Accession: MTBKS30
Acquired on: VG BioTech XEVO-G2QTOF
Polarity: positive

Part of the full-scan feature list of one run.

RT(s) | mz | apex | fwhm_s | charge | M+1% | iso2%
123 | 225.083 | 1.9e2 | 6 | - | - | -
123 | 464.252 | 1.8e2 | 5 | - | - | -
123 | 192.069 | 1.6e2 | 5 | - | - | -
123 | 420.227 | 1.5e2 | 7 | - | - | -
123 | 193.085 | 1.3e2 | 6 | - | - | -
123 | 397.192 | 1.3e2 | 6 | - | - | -
123 | 95.048 | 1.2e2 | 6 | - | - | -
124 | 209.088 | 5.7e2 | 7 | - | - | -
124 | 229.105 | 5.6e2 | 6 | - | - | -
124 | 233.982 | 3.2e2 | 5 | - | - | -
124 | 605.222 | 3.0e2 | 7 | - | - | -
124 | 85.029 | 2.3e2 | 7 | - | - | -
124 | 353.127 | 2.2e2 | 7 | - | - | -
124 | 119.033 | 1.6e2 | 5 | - | - | -
125 | 127.037 | 3.6e2 | 8 | - | - | -
125 | 258.095 | 2.7e2 | 8 | - | - | -
125 | 476.124 | 2.4e2 | 6 | - | - | -
125 | 298.114 | 2.2e2 | 3 | - | - | -
125 | 166.070 | 1.5e2 | 7 | - | - | -
125 | 474.147 | 1.5e2 | 6 | - | - | -
125 | 116.073 | 1.3e2 | 7 | - | - | -
126 | 303.087 | 7.0e2 | 7 | - | - | -
126 | 343.149 | 2.9e2 | 4 | - | - | -
126 | 606.234 | 1.7e2 | 4 | - | - | -
126 | 166.086 | 1.2e2 | 5 | - | - | -
126 | 209.042 | 2.5e2 | 4 | - | - | -
126 | 113.058 | 1.9e2 | 4 | - | - | -
126 | 125.061 | 1.7e2 | 5 | - | - | -
126 | 326.144 | 1.4e2 | 3 | - | - | -
126 | 148.061 | 1.4e2 | 8 | - | - | -
126 | 182.055 | 1.3e2 | 3 | - | - | -
127 | 153.053 | 4.4e2 | 6 | - | - | -
127 | 538.121 | 2.9e2 | 5 | 1 | 48 | -
127 | 343.135 | 2.7e2 | 4 | - | - | -
127 | 111.019 | 1.5e2 | 8 | - | - | -
127 | 172.092 | 1.4e2 | 5 | - | - | -
127 | 182.113 | 2.3e2 | 3 | - | - | -
127 | 308.083 | 1.2e2 | 5 | - | - | -
128 | 190.049 | 6.6e2 | 4 | - | - | -
128 | 88.112 | 3.4e2 | 3 | - | - | -
128 | 352.233 | 2.5e2 | 4 | - | - | -
128 | 530.195 | 1.5e2 | 4 | - | - | -
128 | 199.054 | 1.2e2 | 5 | - | - | -
128 | 127.070 | 6.5e2 | 5 | - | - | -
128 | 150.072 | 4.3e2 | 6 | - | - | -
128 | 190.111 | 3.2e2 | 4 | - | - | -
128 | 155.034 | 1.4e2 | 3 | - | - | -
128 | 135.067 | 1.3e2 | 2 | - | - | -
128 | 307.078 | 1.2e2 | 4 | - | - | -
129 | 271.073 | 5.5e2 | 7 | - | - | -
129 | 460.214 | 2.8e2 | 8 | - | - | -
129 | 169.050 | 1.6e2 | 6 | - | - | -
129 | 532.208 | 6.6e2 | 5 | - | - | -
129 | 370.243 | 5.2e2 | 4 | - | - | -
129 | 313.094 | 2.1e2 | 4 | - | - | -
129 | 192.102 | 1.9e2 | 2 | - | - | -
129 | 157.051 | 1.6e2 | 6 | - | - | -
129 | 143.034 | 1.3e2 | 5 | - | - | -
129 | 196.061 | 1.2e2 | 4 | - | - | -
129 | 190.106 | 6.3e2 | 4 | - | - | -
129 | 411.070 | 5.2e2 | 6 | 1 | 17 | -
129 | 138.091 | 3.5e2 | 6 | - | - | -
129 | 128.948 | 2.5e2 | 5 | - | - | -
129 | 426.015 | 1.8e2 | 5 | - | - | -
129 | 202.950 | 1.8e2 | 5 | - | - | -
129 | 147.066 | 1.7e2 | 5 | - | - | -
131 | 139.039 | 7.2e2 | 4 | - | - | -
131 | 321.094 | 3.4e2 | 4 | - | - | -
131 | 467.054 | 3.2e2 | 4 | - | - | -
131 | 303.090 | 1.7e2 | 5 | - | - | -
132 | 147.062 | 2.4e2 | 5 | - | - | -
132 | 253.151 | 2.0e2 | 5 | - | - | -
132 | 129.054 | 1.6e2 | 7 | - | - | -
132 | 130.053 | 1.5e2 | 10 | - | - | -
132 | 184.057 | 1.8e2 | 6 | - | - | -
132 | 373.196 | 1.5e2 | 2 | - | - | -
133 | 247.129 | 6.9e2 | 4 | - | - | -
133 | 84.044 | 2.2e2 | 4 | - | - | -
133 | 249.123 | 2.1e2 | 4 | - | - | -
133 | 154.089 | 1.3e2 | 5 | - | - | -
133 | 206.048 | 6.9e2 | 4 | - | - | -
133 | 190.145 | 5.6e2 | 3 | - | - | -
133 | 427.208 | 1.7e2 | 3 | - | - | -
133 | 158.083 | 1.5e2 | 11 | - | - | -
133 | 230.103 | 1.3e2 | 3 | - | - | -
134 | 371.145 | 6.6e2 | 4 | - | - | -
134 | 206.051 | 5.0e2 | 4 | - | - | -
134 | 85.027 | 2.3e2 | 7 | - | - | -
134 | 138.052 | 1.6e2 | 5 | - | - | -
134 | 234.109 | 1.5e2 | 4 | - | - | -
134 | 258.130 | 1.2e2 | 4 | - | - | -
134 | 392.193 | 4.6e2 | 4 | - | - | -
134 | 153.054 | 4.3e2 | 8 | - | - | -
134 | 382.026 | 3.3e2 | 5 | - | - | -
134 | 373.109 | 2.3e2 | 8 | - | - | -
134 | 308.202 | 2.0e2 | 7 | - | - | -
134 | 138.055 | 1.8e2 | 5 | - | - | -
134 | 157.048 | 1.7e2 | 15 | - | - | -
134 | 387.096 | 1.6e2 | 5 | - | - | -
134 | 139.075 | 1.4e2 | 4 | - | - | -
135 | 209.086 | 7.0e2 | 4 | - | - | -
135 | 191.070 | 6.7e2 | 2 | - | - | -
135 | 163.075 | 6.6e2 | 4 | - | - | -
135 | 458.161 | 5.9e2 | 7 | - | - | -
135 | 147.044 | 4.8e2 | 3 | - | - | -
135 | 145.049 | 4.7e2 | 4 | - | - | -
135 | 308.197 | 3.3e2 | 9 | - | - | -
135 | 196.565 | 2.6e2 | 4 | - | - | -
135 | 513.230 | 2.4e2 | 3 | - | - | -
135 | 329.126 | 2.1e2 | 3 | - | - | -
135 | 373.120 | 1.9e2 | 7 | - | - | -
135 | 401.055 | 1.8e2 | 4 | - | - | -
135 | 297.113 | 5.5e2 | 5 | - | - | -
135 | 107.048 | 3.0e2 | 4 | - | - | -
135 | 312.122 | 2.7e2 | 5 | - | - | -
135 | 364.161 | 2.3e2 | 4 | - | - | -
135 | 153.132 | 1.4e2 | 4 | - | - | -
135 | 393.186 | 1.3e2 | 5 | - | - | -
136 | 121.065 | 6.7e2 | 5 | - | - | -
136 | 138.091 | 5.0e2 | 5 | - | - | -
136 | 131.048 | 2.5e2 | 5 | - | - | -
136 | 97.029 | 2.2e2 | 5 | - | - | -
136 | 245.091 | 1.6e2 | 7 | - | - | -
136 | 356.114 | 1.2e2 | 5 | - | - | -
137 | 158.069 | 6.2e2 | 6 | - | - | -
137 | 474.107 | 5.3e2 | 4 | - | - | -
137 | 182.117 | 3.1e2 | 3 | - | - | -
138 | 127.077 | 1.7e2 | 7 | - | - | -
138 | 240.123 | 1.4e2 | 5 | - | - | -
139 | 183.066 | 7.0e2 | 9 | - | - | -
139 | 376.136 | 4.9e2 | 7 | - | - | -
139 | 181.086 | 4.3e2 | 6 | - | - | -
139 | 412.046 | 3.7e2 | 5 | - | - | -
139 | 359.134 | 2.3e2 | 5 | - | - | -
139 | 806.203 | 1.3e2 | 5 | - | - | -
140 | 422.201 | 7.2e2 | 5 | 1 | 27 | -
140 | 394.171 | 3.5e2 | 7 | - | - | -
140 | 109.063 | 2.3e2 | 5 | - | - | -
141 | 210.112 | 7.4e2 | 5 | - | - | -
141 | 155.071 | 1.8e2 | 11 | - | - | -
141 | 252.114 | 1.3e2 | 7 | - | - | -
142 | 393.104 | 5.5e2 | 4 | - | - | -
142 | 221.092 | 4.0e2 | 9 | - | - | -
142 | 195.065 | 2.5e2 | 13 | - | - | -
142 | 384.110 | 5.1e2 | 4 | - | - | -
142 | 128.950 | 2.8e2 | 11 | - | - | -
142 | 279.111 | 2.1e2 | 4 | - | - | -
142 | 319.130 | 2.1e2 | 8 | - | - | -
142 | 385.108 | 1.4e2 | 5 | - | - | -
143 | 130.963 | 4.2e2 | 4 | - | - | -
143 | 320.165 | 4.2e2 | 6 | - | - | -
143 | 359.097 | 1.8e2 | 3 | - | - | -
143 | 158.116 | 6.0e2 | 6 | - | - | -
143 | 130.966 | 5.2e2 | 14 | - | - | -
143 | 308.093 | 1.9e2 | 3 | - | - | -
143 | 202.951 | 1.6e2 | 3 | - | - | -
143 | 208.136 | 1.5e2 | 7 | - | - | -
144 | 169.051 | 5.8e2 | 6 | - | - | -
144 | 113.058 | 4.6e2 | 3 | - | - | -
144 | 142.125 | 1.5e2 | 14 | - | - | -
144 | 361.091 | 1.3e2 | 4 | - | - | -
144 | 532.210 | 6.5e2 | 5 | - | - | -
144 | 256.157 | 4.5e2 | 7 | - | - | -
144 | 331.078 | 3.7e2 | 6 | - | - | -
144 | 141.959 | 3.3e2 | 25 | - | - | -
144 | 346.035 | 2.6e2 | 2 | - | - | -
144 | 201.077 | 2.1e2 | 6 | - | - | -
144 | 474.105 | 1.9e2 | 7 | - | - | -
144 | 144.101 | 1.5e2 | 6 | - | - | -
144 | 139.041 | 1.2e2 | 7 | - | - | -
145 | 317.099 | 3.7e2 | 5 | - | - | -
145 | 306.153 | 3.6e2 | 5 | - | - | -
145 | 193.072 | 2.3e2 | 10 | - | - | -
145 | 181.047 | 1.7e2 | 9 | - | - | -
145 | 159.961 | 1.5e2 | 7 | - | - | -
145 | 138.056 | 5.9e2 | 5 | - | - | -
145 | 662.169 | 3.9e2 | 7 | - | - | -
145 | 177.053 | 3.7e2 | 6 | - | - | -
145 | 147.044 | 3.4e2 | 6 | - | - | -
145 | 369.121 | 2.0e2 | 8 | - | - | -
145 | 1022.450 | 1.9e2 | 5 | - | - | -
145 | 146.164 | 1.8e2 | 7 | - | - | -
147 | 692.161 | 4.6e2 | 7 | - | - | -
147 | 338.149 | 4.0e2 | 4 | - | - | -
147 | 171.991 | 2.4e2 | 8 | - | - | -
147 | 518.155 | 2.1e2 | 7 | - | - | -
147 | 111.019 | 1.9e2 | 9 | - | - | -
147 | 143.069 | 1.5e2 | 7 | - | - | -
147 | 169.976 | 1.4e2 | 6 | - | - | -
148 | 365.121 | 3.6e2 | 6 | - | - | -
148 | 605.233 | 3.1e2 | 8 | - | - | -
148 | 121.064 | 2.5e2 | 5 | - | - | -
148 | 499.139 | 2.2e2 | 7 | - | - | -
148 | 676.180 | 1.5e2 | 9 | - | - | -
148 | 676.158 | 1.4e2 | 6 | - | - | -
149 | 344.173 | 3.3e2 | 6 | - | - | -
149 | 675.147 | 1.9e2 | 8 | - | - | -
149 | 518.133 | 3.7e2 | 3 | - | - | -
149 | 341.067 | 2.5e2 | 3 | - | - | -
149 | 171.101 | 2.5e2 | 7 | - | - | -
